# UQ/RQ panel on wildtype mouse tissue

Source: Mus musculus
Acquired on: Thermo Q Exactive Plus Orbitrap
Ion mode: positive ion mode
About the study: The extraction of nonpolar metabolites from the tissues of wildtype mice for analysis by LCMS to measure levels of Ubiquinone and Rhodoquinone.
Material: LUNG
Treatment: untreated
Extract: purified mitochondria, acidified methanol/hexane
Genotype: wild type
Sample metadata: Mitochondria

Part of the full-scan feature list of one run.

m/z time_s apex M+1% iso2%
777.580 529 1.5e4 - -
773.432 529 2.6e4 - -
732.558 529 2.5e4 61 36
902.547 529 1.7e4 - -
935.720 529 1.7e4 - -
886.699 529 1.7e4 - -
619.438 529 1.4e4 - -
730.551 529 2.0e4 - -
880.610 529 1.7e4 - -
656.525 529 1.6e4 - -
648.469 529 1.4e4 - -
899.747 529 2.4e4 - -
939.734 529 1.5e4 - -
791.554 529 1.4e4 - -
638.615 530 3.4e4 - -
891.682 530 1.6e4 - -
659.506 530 1.5e4 - -
689.524 530 1.5e4 - -
666.464 530 1.7e4 - -
753.512 530 2.1e4 - -
610.628 530 4.3e4 - -
731.490 530 1.8e4 - -
943.718 530 1.5e4 - -
677.489 530 1.7e4 - -
649.436 530 1.7e4 - -
903.540 530 1.6e4 74 -
669.426 531 2.5e4 - -
730.564 531 2.2e4 - -
913.710 531 1.7e4 - -
673.526 531 1.4e4 - -
863.617 531 1.8e4 - -
878.810 531 1.5e4 - -
868.689 531 1.5e4 - -
899.754 531 2.0e4 - -
791.545 531 1.7e4 - -
907.669 531 1.9e4 - -
939.746 531 1.8e4 - -
673.536 531 1.5e4 - -
746.558 531 1.5e4 - -
883.659 531 1.5e4 - -
619.433 531 1.5e4 - -
832.634 531 1.4e4 - -
933.688 531 1.4e4 - -
836.572 532 1.6e4 - -
902.540 532 1.7e4 - -
643.522 532 1.5e4 - -
906.260 532 1.9e4 - -
935.885 532 1.4e4 - -
649.444 532 1.8e4 - -
937.708 532 1.6e4 - -
903.545 532 2.0e4 - -
617.469 532 1.6e4 - -
700.557 532 1.5e4 - -
610.615 532 4.6e4 - -
686.425 533 3.2e4 - -
871.721 533 2.4e4 - -
689.528 533 1.9e4 - -
793.583 533 1.6e4 - -
746.564 533 1.6e4 - -
836.588 533 1.5e4 74 -
775.578 533 1.5e4 - -
744.581 533 1.5e4 55 -
791.556 533 1.5e4 - -
749.544 533 1.4e4 - -
863.621 533 1.5e4 - -
682.486 533 2.0e4 - -
926.756 534 1.6e4 - -
776.573 534 1.4e4 - -
701.409 534 4.5e4 - -
639.604 534 1.5e4 - -
641.592 534 1.8e4 - -
700.556 534 1.5e4 - -
693.495 534 1.4e4 65 -
907.847 534 1.6e4 - -
643.517 534 1.4e4 - -
879.601 535 2.0e4 - -
791.547 535 1.7e4 - -
677.489 535 1.7e4 - -
880.625 535 1.6e4 - -
835.571 535 2.1e4 - -
863.618 535 1.6e4 - -
721.493 535 1.5e4 - -
910.686 535 1.5e4 - -
814.645 535 1.5e4 - -
605.417 535 1.7e4 - -
872.739 535 1.4e4 - -
858.667 535 1.4e4 - -
659.518 536 1.4e4 - -
903.555 536 1.4e4 - -
710.505 536 1.6e4 - -
793.612 536 1.4e4 - -
935.712 536 1.4e4 - -
883.675 536 1.6e4 - -
601.460 536 1.6e4 - -
791.555 536 1.5e4 - -
686.425 537 3.2e4 - -
937.724 537 1.9e4 - -
891.683 537 1.6e4 - -
721.499 537 1.4e4 - -
924.767 537 2.3e4 - -
912.717 537 1.8e4 - -
673.529 537 1.6e4 - -
841.668 537 1.5e4 72 -
892.687 537 1.5e4 - -
629.503 537 2.0e4 - -
880.615 537 1.5e4 - -
883.660 537 1.6e4 - -
614.491 537 2.2e4 - -
776.578 537 1.8e4 - -
819.597 537 1.6e4 - -
748.558 537 1.8e4 - -
643.520 537 1.6e4 - -
686.544 537 2.4e4 - -
836.584 537 1.5e4 - -
677.486 538 1.6e4 - -
751.537 538 1.6e4 - -
731.498 538 1.5e4 - -
913.721 538 2.1e4 - -
796.528 538 2.0e4 - -
775.589 538 1.4e4 - -
909.683 538 2.7e4 - -
885.694 538 2.2e4 66 -
748.549 538 2.1e4 - -
792.584 538 2.0e4 - -
713.443 538 1.9e4 - -
884.683 538 1.7e4 - -
774.447 538 1.6e4 - -
933.694 538 1.5e4 - -
666.464 538 1.5e4 - -
858.666 538 1.5e4 - -
705.510 538 1.4e4 - -
817.449 538 2.5e4 - -
939.753 538 2.3e4 57 -
891.690 538 1.9e4 - -
910.701 538 1.8e4 - -
935.720 538 1.8e4 - -
710.513 539 1.7e4 - -
907.666 539 1.7e4 - -
811.566 539 1.4e4 - -
649.432 539 1.5e4 - -
719.545 539 1.4e4 - -
731.490 540 1.8e4 - -
832.635 540 1.4e4 - -
937.714 540 1.9e4 - -
867.678 540 2.3e4 - -
730.563 540 2.2e4 - -
777.579 540 1.4e4 - -
883.676 540 2.4e4 - -
935.705 540 2.2e4 - -
792.577 540 1.9e4 - -
762.562 540 1.4e4 - -
938.731 540 1.4e4 - -
730.418 540 1.6e4 - -
788.616 541 1.9e4 - -
601.469 541 1.9e4 - -
700.553 541 1.8e4 - -
702.527 541 1.7e4 - -
907.870 541 1.6e4 - -
673.527 541 1.5e4 - -
751.526 542 1.7e4 - -
941.722 542 1.5e4 - -
892.686 542 1.4e4 - -
814.638 542 1.4e4 - -
717.555 542 1.6e4 - -
932.870 542 1.4e4 - -
924.764 542 2.2e4 - -
605.530 542 2.0e4 - -
926.756 542 1.4e4 - -
689.524 542 1.6e4 - -
791.550 542 1.6e4 - -
932.876 543 1.4e4 67 -
638.600 543 2.7e4 - -
748.548 543 2.2e4 60 -
793.593 543 2.1e4 - -
935.717 543 1.9e4 - -
912.721 543 1.8e4 - -
746.560 543 1.6e4 - -
774.589 543 1.5e4 - -
788.608 543 1.9e4 - -
731.484 543 1.6e4 - -
910.700 543 1.5e4 - -
643.525 543 1.5e4 - -
883.664 543 1.7e4 - -
721.495 543 1.6e4 - -
762.558 543 1.6e4 62 -
842.672 543 1.6e4 - -
619.428 543 1.5e4 - -
858.676 543 1.4e4 - -
751.521 544 2.0e4 - -
689.531 544 1.5e4 - -
867.686 545 2.7e4 59 -
937.721 545 2.3e4 - -
870.704 545 2.0e4 - -
891.682 545 1.7e4 - -
939.745 545 1.5e4 - -
935.699 545 1.9e4 - -
868.702 545 1.5e4 - -
610.615 545 5.3e4 - -
748.553 545 2.3e4 - -
835.572 545 2.0e4 - -
751.517 545 1.4e4 - -
638.617 545 3.0e4 - -
819.593 545 1.7e4 - -
744.588 545 1.6e4 - -
666.466 545 1.4e4 - -
731.489 546 2.0e4 - -
673.529 546 1.6e4 - -
863.610 546 1.4e4 - -
649.438 546 1.4e4 - -
858.663 546 1.4e4 - -
601.474 546 2.0e4 - -
648.471 546 1.6e4 - -
700.553 546 1.4e4 - -
907.871 547 1.7e4 - -
879.603 547 2.4e4 - -
817.446 547 2.2e4 - -
883.676 547 1.8e4 - -
935.711 547 1.8e4 - -
744.587 547 1.4e4 - -
841.663 547 1.4e4 72 -
686.432 547 3.2e4 - -
925.763 548 1.8e4 - -
751.527 548 1.9e4 - -
907.662 548 1.6e4 - -
886.702 548 1.5e4 - -
939.737 548 1.4e4 65 -
617.471 548 1.6e4 - -
776.576 548 1.6e4 - -
649.446 549 1.7e4 - -
910.693 549 1.4e4 - -
870.712 549 2.1e4 - -
891.689 549 1.8e4 - -
746.561 549 1.4e4 - -
792.581 549 1.9e4 - -
899.751 550 1.8e4 - -
913.728 550 1.7e4 - -
858.665 550 1.5e4 - -
611.354 550 1.4e4 - -
730.423 550 2.2e4 - -
935.885 550 1.5e4 - -
935.702 550 1.9e4 - -
793.596 550 1.8e4 - -
673.536 551 1.9e4 - -
819.603 551 1.4e4 - -
649.439 551 1.7e4 - -
700.559 551 1.7e4 - -
910.691 551 1.7e4 - -
883.672 551 2.1e4 - -
832.634 551 1.7e4 - -
775.577 551 1.5e4 - -
666.464 551 1.5e4 - -
879.599 552 2.4e4 67 -
871.719 552 2.4e4 50 -
907.663 552 2.4e4 - -
937.722 552 2.3e4 47 -
835.570 552 2.3e4 79 -
913.719 552 2.3e4 - -
912.716 552 2.1e4 - -
605.530 552 2.1e4 - -
884.683 552 2.1e4 - -
704.518 552 2.0e4 - -
819.591 552 1.9e4 64 -
841.680 552 1.8e4 - -
858.675 552 1.7e4 52 -
776.578 552 1.6e4 - -
939.740 552 1.6e4 - -
892.686 552 1.6e4 - -
705.510 552 1.6e4 - -
915.705 552 1.4e4 - -
861.601 552 1.4e4 - -
631.549 552 3.1e4 30 -
791.551 552 1.8e4 - -
933.692 552 1.6e4 - -
898.748 552 2.9e4 - -
917.699 552 2.7e4 - -
810.552 552 2.5e4 - -
924.766 552 2.5e4 - -
677.486 552 1.8e4 - -
689.533 552 1.7e4 - -
693.472 552 1.5e4 - -
934.878 552 2.0e4 - -
721.499 552 1.6e4 - -
648.463 552 1.4e4 - -
710.508 553 1.9e4 - -
689.526 553 1.6e4 - -
649.443 553 1.9e4 - -
619.436 553 1.5e4 - -
730.552 553 2.1e4 - -
774.585 553 1.5e4 - -
614.488 553 3.2e4 - -
660.493 553 2.7e4 - -
793.595 553 1.9e4 - -
656.526 553 1.6e4 - -
673.542 554 1.4e4 - -
796.528 554 2.5e4 - -
886.697 554 1.4e4 - -
907.659 554 1.8e4 - -
610.615 555 4.9e4 - -
702.535 555 2.1e4 - -
884.692 555 1.9e4 - -
880.620 555 1.7e4 - -
858.665 555 1.4e4 - -
788.611 555 2.0e4 - -
614.490 555 2.5e4 - -
730.563 555 2.1e4 - -
788.896 555 2.2e4 70 -
867.689 556 3.1e4 57 -
898.744 556 2.5e4 - -
935.697 556 2.2e4 68 -
713.442 556 2.1e4 - -
753.511 556 2.1e4 - -
910.698 556 2.0e4 - -
863.617 556 1.9e4 - -
924.761 556 1.9e4 - -
648.475 556 1.7e4 - -
939.729 556 1.6e4 - -
926.756 556 1.4e4 - -
746.560 556 1.4e4 - -
610.630 556 4.3e4 - -
686.425 556 3.5e4 - -
677.486 556 1.8e4 - -
659.516 556 1.5e4 - -
731.488 556 1.9e4 - -
811.563 556 1.5e4 - -
793.595 556 1.9e4 - -
751.527 556 2.0e4 - -
811.557 556 1.6e4 - -
667.642 556 1.5e4 - -
913.707 557 1.8e4 - -
673.526 557 1.7e4 - -
854.586 557 1.4e4 - -
919.718 557 4.8e4 63 -
909.688 557 3.4e4 - -
885.699 557 2.6e4 - -
669.426 557 2.5e4 - -
605.419 557 2.1e4 - -
935.702 557 2.0e4 - -
727.463 557 2.0e4 - -
907.656 557 1.9e4 - -
925.771 557 1.8e4 - -
967.681 557 1.5e4 - -
757.465 557 1.5e4 - -
881.630 557 1.5e4 - -
893.703 557 5.6e4 67 -
773.436 557 3.4e4 46 -
911.706 557 3.3e4 - -
917.704 557 2.7e4 - -
870.712 557 2.6e4 - -
871.721 557 2.5e4 - -
925.757 557 2.3e4 - -
730.423 557 2.3e4 - -
835.577 557 2.1e4 83 -
891.684 557 2.0e4 71 -
899.754 557 1.6e4 - -
744.580 557 1.6e4 - -
792.587 557 2.0e4 - -
643.521 557 1.5e4 - -
886.714 557 1.5e4 - -
880.607 558 1.6e4 - -
814.652 558 1.4e4 - -
690.525 558 1.8e4 47 -
880.622 558 1.5e4 - -
661.504 558 2.2e4 - -
870.723 559 1.7e4 - -
935.720 559 1.7e4 - -
793.586 559 1.7e4 - -
629.502 559 1.6e4 - -
774.577 559 1.5e4 - -
792.593 559 1.7e4 - -
913.711 559 1.4e4 - -
730.568 559 2.1e4 - -
791.547 559 1.6e4 - -
726.455 559 2.1e4 - -
713.444 559 1.9e4 - -
910.687 559 1.5e4 - -
946.721 559 1.4e4 - -
659.511 559 1.4e4 - -
918.700 559 1.6e4 - -
702.526 560 2.0e4 - -
879.605 560 2.3e4 - -
792.579 560 1.9e4 - -
762.561 560 1.6e4 - -
944.710 560 1.5e4 - -
819.598 561 1.6e4 - -
791.555 561 1.5e4 - -
617.469 561 1.6e4 - -
748.553 561 2.3e4 - -
601.466 561 2.2e4 - -
793.599 561 1.8e4 - -
705.512 561 1.4e4 - -
746.555 561 1.4e4 - -
832.640 561 1.5e4 - -
924.763 561 2.7e4 72 -
611.618 561 2.6e4 - -
730.560 561 2.2e4 - -
910.689 561 2.0e4 - -
943.719 561 1.7e4 - -
791.548 561 1.6e4 - -
941.716 561 1.6e4 - -
619.434 561 1.4e4 - -
